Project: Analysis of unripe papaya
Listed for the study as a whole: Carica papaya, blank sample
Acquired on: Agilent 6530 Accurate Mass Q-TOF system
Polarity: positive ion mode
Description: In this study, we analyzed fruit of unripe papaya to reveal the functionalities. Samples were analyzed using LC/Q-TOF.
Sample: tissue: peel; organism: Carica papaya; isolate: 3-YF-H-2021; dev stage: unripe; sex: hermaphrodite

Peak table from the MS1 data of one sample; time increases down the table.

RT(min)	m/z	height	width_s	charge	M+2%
31.25	158.967	1.3e3	10	-	-
31.26	748.036	1.2e3	6	-	-
31.30	185.099	1.4e3	1	-	-
31.30	688.519	1.3e3	11	-	-
31.30	230.248	1.6e3	8	-	-
31.32	295.226	1.8e3	6	-	-
31.32	185.094	1.9e3	2	-	-
31.33	182.964	1.2e3	4	-	-
31.33	304.298	1.2e3	30	-	-
31.33	103.955	1.2e3	4	-	-
31.35	485.389	1.1e3	4	-	-
31.35	291.255	1.5e3	2	-	-
31.38	230.245	1.6e3	6	-	-
31.38	81.938	1.1e3	29	-	-
31.38	185.093	1.9e3	3	-	-
31.38	397.333	1.4e3	21	-	-
31.38	804.488	1.3e3	6	1	-
31.39	285.335	2.2e3	1	-	-
31.39	247.227	2.1e3	9	-	-
31.39	102.089	1.3e3	5	-	-
31.39	688.525	1.2e3	3	-	-
31.40	748.037	1.4e3	20	-	-
31.41	158.153	1.3e3	20	-	-
31.41	158.965	1.3e3	3	-	-
31.42	239.129	2.9e3	10	-	-
31.42	333.333	1.7e3	5	-	-
31.42	230.249	1.7e3	2	-	-
31.42	349.293	1.4e3	24	-	-
31.44	230.246	2.0e3	6	-	-
31.45	185.097	1.8e3	11	-	-
31.46	322.293	2.4e3	25	-	-
31.47	366.320	2.5e3	19	-	-
31.49	305.269	2.4e3	9	-	-
31.49	760.463	1.4e3	5	-	-
31.52	304.298	1.2e3	7	-	-
31.53	366.320	1.9e3	13	-	-
31.53	305.269	2.2e3	13	-	-
31.53	247.228	1.4e3	6	-	-
31.54	261.242	2.5e3	9	-	-
31.54	230.248	1.6e3	5	-	-
31.56	644.492	1.7e3	25	-	-
31.57	122.964	1.3e3	12	-	-
31.59	182.966	1.4e3	2	-	-
31.60	924.015	2.1e3	20	-	-
31.60	274.274	1.6e3	14	-	-
31.60	103.956	1.2e3	5	-	-
31.61	278.267	1.2e3	11	-	-
31.62	408.306	1.3e3	9	-	-
31.62	283.223	1.1e3	1	-	-
31.62	716.438	1.2e3	7	-	-
31.62	228.196	2.0e3	18	-	-
31.63	694.140	1.7e3	20	-	-
31.65	239.130	2.6e3	3	-	-
31.65	397.335	1.2e3	12	-	-
31.66	408.310	1.2e3	2	-	-
31.67	158.967	1.4e3	12	-	-
31.67	185.094	2.0e3	3	-	-
31.68	278.268	1.6e3	9	-	-
31.68	291.252	1.4e3	21	-	-
31.69	600.467	2.3e3	28	1	-
31.69	247.227	1.4e3	9	-	-
31.70	185.099	1.5e3	1	-	-
31.72	672.410	1.2e3	6	-	-
31.74	163.131	1.5e3	10	-	-
31.74	102.089	1.5e3	15	-	-
31.74	218.211	1.1e3	7	-	-
31.74	185.095	1.8e3	3	-	-
31.79	185.095	2.0e3	3	-	-
31.80	239.129	2.9e3	7	-	-
31.81	277.181	1.4e3	3	-	-
31.81	247.225	1.7e3	4	-	-
31.81	274.273	1.2e3	17	-	-
31.82	330.262	1.2e3	10	-	-
31.82	359.371	2.0e3	4	-	-
31.82	305.268	1.4e3	4	-	-
31.83	278.267	1.4e3	7	-	-
31.84	556.440	2.4e3	30	-	-
31.84	158.153	1.4e3	35	-	-
31.84	228.196	2.2e3	38	-	-
31.85	185.098	1.8e3	3	-	-
31.85	182.964	1.2e3	14	-	-
31.87	247.230	1.3e3	5	-	-
31.89	660.488	1.3e3	6	-	-
31.91	185.095	2.0e3	10	-	-
31.91	218.212	1.2e3	7	-	-
31.94	163.131	1.9e3	13	-	-
31.95	748.038	1.4e3	20	-	-
31.96	193.145	1.2e3	8	-	-
32.01	158.966	1.5e3	20	-	-
32.02	694.141	1.5e3	20	1	-
32.04	291.251	1.1e3	4	-	-
32.04	259.190	2.8e3	5	-	-
32.04	182.963	1.3e3	9	-	-
32.06	468.384	1.4e3	5	-	-
32.08	185.100	1.7e3	2	-	-
32.08	103.956	1.2e3	14	-	-
32.11	694.141	1.5e3	12	-	-
32.11	389.110	1.2e3	3	-	-
32.13	274.272	1.5e3	11	-	-
32.13	371.101	1.4e3	12	-	-
32.13	389.114	1.2e3	3	-	-
32.14	185.096	2.0e3	2	-	-
32.14	297.080	1.4e3	4	-	-
32.15	105.034	1.5e3	6	-	-
32.15	408.309	1.3e3	9	-	-
32.15	185.100	1.7e3	3	-	-
32.15	193.144	1.2e3	10	-	-
32.16	365.136	2.5e3	7	-	-
32.17	444.386	1.4e3	8	-	-
32.17	360.180	1.1e3	7	-	-
32.18	239.129	2.8e3	21	-	-
32.18	102.088	1.2e3	3	-	-
32.21	247.227	1.3e3	4	-	-
32.23	327.383	1.6e3	2	-	-
32.23	308.279	1.5e3	7	-	-
32.24	182.962	1.2e3	15	-	-
32.25	102.089	1.4e3	8	-	-
32.25	239.127	2.9e3	3	-	-
32.26	600.467	1.2e3	17	-	-
32.27	158.966	1.3e3	15	-	-
32.28	424.359	1.3e3	11	-	-
32.28	185.095	2.0e3	11	-	-
32.28	408.308	1.6e3	12	-	-
32.29	218.210	1.4e3	6	-	-
32.31	193.144	1.2e3	1	-	-
32.32	427.376	1.2e3	11	-	-
32.33	924.014	2.3e3	19	-	-
32.34	158.966	1.4e3	4	-	-
32.35	424.358	1.8e3	9	-	-
32.35	361.219	2.2e3	3	-	-
32.36	383.204	2.0e3	6	-	-
32.36	378.249	1.2e3	4	-	-
32.37	469.390	1.1e3	9	-	-
32.38	158.081	2.2e3	58	-	-
32.38	694.139	1.7e3	8	-	-
32.39	185.100	1.4e3	1	-	-
32.39	408.307	1.2e3	2	-	-
32.39	228.195	2.1e3	6	-	-
32.39	308.278	1.5e3	8	-	-
32.40	468.388	3.0e3	30	-	-
32.40	284.330	2.2e3	9	-	-
32.41	163.131	1.8e3	19	-	-
32.41	678.478	1.3e3	8	-	-
32.42	103.955	1.2e3	24	-	-
32.43	228.197	1.7e3	6	-	-
32.45	182.962	1.3e3	5	-	-
32.46	274.272	1.4e3	6	-	-
32.47	185.095	2.0e3	8	-	-
32.48	284.331	1.8e3	12	-	-
32.48	924.014	2.1e3	9	-	-
32.48	308.278	1.4e3	4	-	-
32.51	102.089	1.2e3	13	-	-
32.52	694.142	1.5e3	7	1	-
32.52	261.241	1.4e3	11	-	-
32.53	274.271	1.5e3	2	-	-
32.54	291.252	1.2e3	16	-	-
32.55	261.242	1.3e3	3	-	-
32.55	185.093	2.0e3	1	-	-
32.56	748.037	1.3e3	21	-	-
32.57	694.139	1.8e3	13	-	-
32.57	634.451	1.6e3	10	-	-
32.57	660.490	1.2e3	14	-	-
32.57	158.153	1.4e3	21	-	-
32.57	261.240	1.3e3	19	-	-
32.58	408.311	1.5e3	13	-	-
32.58	335.278	1.2e3	21	-	-
32.58	380.328	1.2e3	2	-	-
32.59	185.097	2.0e3	2	-	-
32.59	408.308	1.6e3	9	-	-
32.60	182.963	1.1e3	4	-	-
32.62	616.462	1.7e3	12	-	-
32.62	308.279	1.7e3	35	-	-
32.62	305.270	1.2e3	2	-	-
32.63	430.387	2.8e3	5	1	-
32.65	924.014	2.1e3	13	-	-
32.65	163.129	1.7e3	6	-	-
32.65	274.274	1.6e3	3	-	-
32.65	185.096	2.0e3	5	-	-
32.66	230.247	2.2e3	66	-	-
32.66	380.331	1.4e3	3	-	-
32.67	228.195	1.5e3	3	-	-
32.67	193.143	1.2e3	10	-	-
32.67	102.089	1.2e3	8	-	-
32.68	590.426	1.6e3	11	-	-
32.68	141.958	1.2e3	8	-	-
32.69	206.089	2.5e3	6	-	-
32.69	158.152	1.2e3	11	-	-
32.69	281.165	1.4e3	5	-	-
32.70	658.508	1.2e3	17	-	-
32.70	158.966	1.2e3	5	-	-
32.71	228.199	1.8e3	6	-	-
32.71	284.330	1.7e3	67	-	-
32.71	324.217	1.2e3	6	-	-
32.72	218.211	1.3e3	20	-	-
32.72	380.335	1.9e3	8	-	-
32.72	427.376	1.2e3	10	-	-
32.72	556.433	1.2e3	11	-	-
32.75	228.194	1.7e3	3	-	-
32.75	230.247	2.2e3	6	-	-
32.77	424.363	2.4e3	2	-	-
32.78	226.095	1.3e3	5	-	-
32.79	614.481	1.4e3	32	-	-
32.79	274.271	1.3e3	2	-	-
32.80	141.957	1.2e3	3	-	-
32.81	322.169	1.1e3	2	-	-
32.81	163.131	1.7e3	12	-	-
32.82	424.360	2.2e3	14	-	-
32.83	408.311	1.3e3	6	-	-
32.84	546.399	1.2e3	8	-	-
32.84	228.195	1.9e3	4	-	-
32.84	748.039	1.5e3	20	-	-
32.84	193.146	1.4e3	4	-	-
32.85	228.199	1.7e3	8	-	-
32.86	274.271	1.5e3	3	-	-
32.87	380.335	2.5e3	22	-	-
32.88	502.376	1.3e3	10	-	-
32.90	230.247	1.9e3	8	-	-
32.90	182.962	1.2e3	15	-	-
32.92	228.195	1.8e3	9	-	-
32.92	363.309	1.6e3	24	-	-
32.92	408.312	1.6e3	4	-	-
32.94	308.282	1.4e3	3	-	-
32.96	512.407	1.3e3	3	-	-
32.96	261.238	1.2e3	2	-	-
32.98	408.307	1.2e3	3	-	-
32.99	468.387	1.7e3	11	-	-
32.99	660.491	1.2e3	29	-	-
32.99	102.089	1.4e3	15	-	-
33.01	218.211	1.4e3	15	-	-
33.02	924.014	2.0e3	20	-	-
33.02	230.246	2.1e3	6	-	-
33.04	228.200	1.6e3	1	-	-
33.04	102.088	1.2e3	3	-	-
33.05	408.308	1.2e3	1	-	-
33.05	230.248	2.1e3	2	-	-
33.05	427.376	1.4e3	29	-	-
33.06	205.086	1.2e3	9	-	-
33.06	391.284	1.3e3	12	-	-
33.07	570.454	1.6e3	15	-	-
33.07	158.153	1.4e3	21	-	-
33.09	228.197	1.9e3	2	-	-
33.09	408.308	1.6e3	2	-	-
33.09	163.131	1.8e3	18	-	-
33.09	102.089	1.2e3	3	-	-
33.09	360.360	1.8e3	7	1	-
33.09	468.374	1.5e3	2	-	-
33.10	424.358	1.8e3	9	-	-
33.11	336.308	1.7e3	12	-	-
33.11	468.382	1.5e3	2	-	-
33.11	400.376	2.2e3	6	-	-
33.12	380.334	1.4e3	16	-	-
33.13	360.363	1.5e3	3	-	-
33.14	193.142	1.2e3	3	-	-
33.14	228.194	2.1e3	2	-	-
33.14	468.378	1.4e3	1	-	-
33.14	353.141	1.2e3	6	-	-
33.14	570.460	1.2e3	1	-	-
33.15	230.246	2.2e3	6	-	-
33.16	366.310	1.4e3	2	-	-
33.17	185.094	1.9e3	11	-	-
33.20	366.304	2.4e3	5	-	-
33.20	158.153	1.5e3	7	-	-
33.20	102.089	1.3e3	5	-	-
33.21	688.519	1.4e3	9	-	-
33.21	570.455	1.3e3	25	-	-
33.21	303.253	1.5e3	5	-	-
33.22	141.957	1.2e3	14	-	-
33.22	114.091	2.2e3	24	-	-
33.22	304.294	1.2e3	3	-	-
33.23	149.024	2.2e3	16	-	-
33.23	185.098	1.7e3	3	-	-
33.23	228.201	1.6e3	5	-	-
33.23	336.308	1.6e3	11	-	-
33.23	468.386	1.5e3	7	-	-
33.24	102.087	1.2e3	2	-	-
33.25	205.084	1.2e3	4	-	-
33.28	228.197	1.9e3	11	-	-
33.28	158.151	1.1e3	1	-	-
33.28	254.247	2.9e3	6	-	-
33.28	468.390	1.3e3	2	-	-
33.29	924.015	2.2e3	21	-	-
33.31	319.285	1.6e3	1	-	-
33.32	644.494	2.5e3	8	-	-
33.33	185.094	1.9e3	4	-	-
33.33	304.297	1.2e3	9	-	-
33.34	319.284	1.7e3	15	-	-
33.34	274.271	1.5e3	5	-	-
33.34	218.212	1.2e3	3	-	-
33.35	247.226	1.3e3	1	-	-
33.35	512.412	1.3e3	9	-	-
33.37	158.153	1.4e3	7	-	-
33.37	275.258	1.5e3	1	-	-
33.38	102.088	1.3e3	12	-	-
33.38	228.195	2.0e3	3	-	-
33.38	408.309	1.8e3	4	-	-
33.38	274.273	1.5e3	6	-	-
33.39	163.130	1.5e3	10	-	-
33.42	103.956	1.2e3	47	-	-
33.43	158.153	1.5e3	6	-	-
33.43	230.247	2.2e3	30	-	-
33.43	380.332	1.2e3	4	-	-
33.45	163.132	1.8e3	6	-	-
33.45	336.309	1.3e3	9	-	-
33.45	246.239	1.2e3	3	-	-
33.46	228.196	2.0e3	12	-	-
33.48	748.038	1.4e3	18	-	-
33.49	424.358	1.6e3	5	-	-
33.50	380.315	1.8e3	3	-	-
33.50	419.315	1.5e3	30	-	-
33.51	158.153	1.4e3	7	-	-
33.51	185.094	2.3e3	11	-	-
33.52	274.272	1.4e3	2	-	-
33.52	297.239	1.2e3	11	-	-
33.52	218.212	1.2e3	1	-	-
33.53	163.129	1.7e3	2	-	-
33.53	158.081	2.3e3	31	-	-
33.53	526.428	1.6e3	14	-	-
33.53	335.277	1.2e3	23	-	-
33.54	408.304	1.3e3	1	-	-
33.54	163.133	1.6e3	1	-	-
33.55	274.275	1.3e3	2	-	-
33.55	158.965	1.1e3	6	-	-
33.55	102.085	1.2e3	7	-	-
33.56	228.200	1.6e3	3	-	-
33.59	149.023	1.4e3	3	-	-
33.60	557.443	1.8e3	9	-	-
33.60	380.329	1.5e3	2	-	-
33.60	308.278	1.5e3	16	-	-
33.60	275.258	1.9e3	13	-	-
33.60	391.285	1.4e3	23	-	-
33.61	924.014	2.1e3	7	-	-
33.62	694.141	1.8e3	20	-	-
33.62	403.231	1.2e3	8	-	-
33.63	319.283	1.2e3	5	-	-
33.63	336.308	1.3e3	7	-	-
33.64	102.087	1.5e3	2	-	-
33.66	185.095	2.3e3	12	-	-
33.67	308.280	1.4e3	17	-	-
33.67	218.212	1.3e3	4	-	-
33.67	182.961	1.2e3	3	-	-
33.67	274.273	1.7e3	8	-	-
33.67	464.359	1.2e3	3	-	-
33.69	158.152	1.6e3	8	-	-
33.69	748.038	1.4e3	14	-	-
33.70	102.086	1.3e3	5	-	-
33.72	279.163	1.7e3	5	-	-
33.72	336.299	1.8e3	7	-	-
33.73	513.418	1.9e3	7	-	-
33.73	228.196	1.9e3	6	-	-
33.73	482.402	1.8e3	31	-	-
33.73	114.091	2.0e3	18	-	-
33.74	319.281	1.2e3	7	-	-
33.74	304.298	1.2e3	7	-	-
33.75	163.131	1.7e3	18	-	-
33.77	185.098	1.6e3	2	-	-
33.77	526.429	1.5e3	16	-	-
33.77	748.035	1.4e3	7	-	-
33.77	380.330	1.4e3	3	-	-
33.77	274.272	2.0e3	10	-	-
33.77	193.144	1.5e3	18	-	-
33.79	275.256	1.5e3	2	-	-
33.80	149.024	1.8e3	12	-	-
33.80	274.275	1.3e3	2	-	-
33.80	408.310	1.7e3	18	-	-
33.81	185.094	2.4e3	9	-	-
33.81	427.377	1.5e3	32	-	-
33.81	163.038	1.4e3	3	-	-
33.81	218.210	1.6e3	16	-	-
33.82	391.284	1.3e3	14	-	-
33.82	293.176	2.8e3	5	-	-
33.82	228.199	1.5e3	3	-	-
33.82	158.154	1.3e3	12	-	-
33.84	230.247	2.5e3	81	-	-
33.84	102.088	1.4e3	6	-	-
33.84	469.392	2.7e3	7	-	-
33.85	239.132	2.9e3	2	-	-
33.85	228.195	2.1e3	2	-	-
33.86	482.409	1.4e3	3	-	-
33.86	275.259	1.3e3	5	-	-
33.87	368.424	1.4e3	12	-	-
33.87	228.199	2.1e3	1	-	-
33.87	103.955	1.2e3	48	-	-
33.88	419.313	1.9e3	2	-	-
33.88	694.142	1.5e3	3	-	-
33.90	279.160	1.6e3	12	-	-
33.90	408.316	1.3e3	3	-	-
33.90	102.088	1.3e3	1	-	-
33.92	287.221	1.4e3	7	-	-
33.93	218.210	1.7e3	7	-	-
33.93	407.335	1.5e3	8	-	-
33.94	291.253	1.2e3	5	-	-
33.95	185.090	3.1e3	8	-	-
33.95	259.154	1.5e3	4	-	-
33.95	273.095	1.2e3	3	-	-
33.96	434.275	3.0e3	6	-	-
33.96	102.087	1.4e3	4	-	-
33.96	163.128	1.7e3	2	-	-
33.96	157.013	1.2e3	3	-	-
33.97	129.018	1.8e3	5	-	-
33.97	408.315	1.6e3	6	-	-
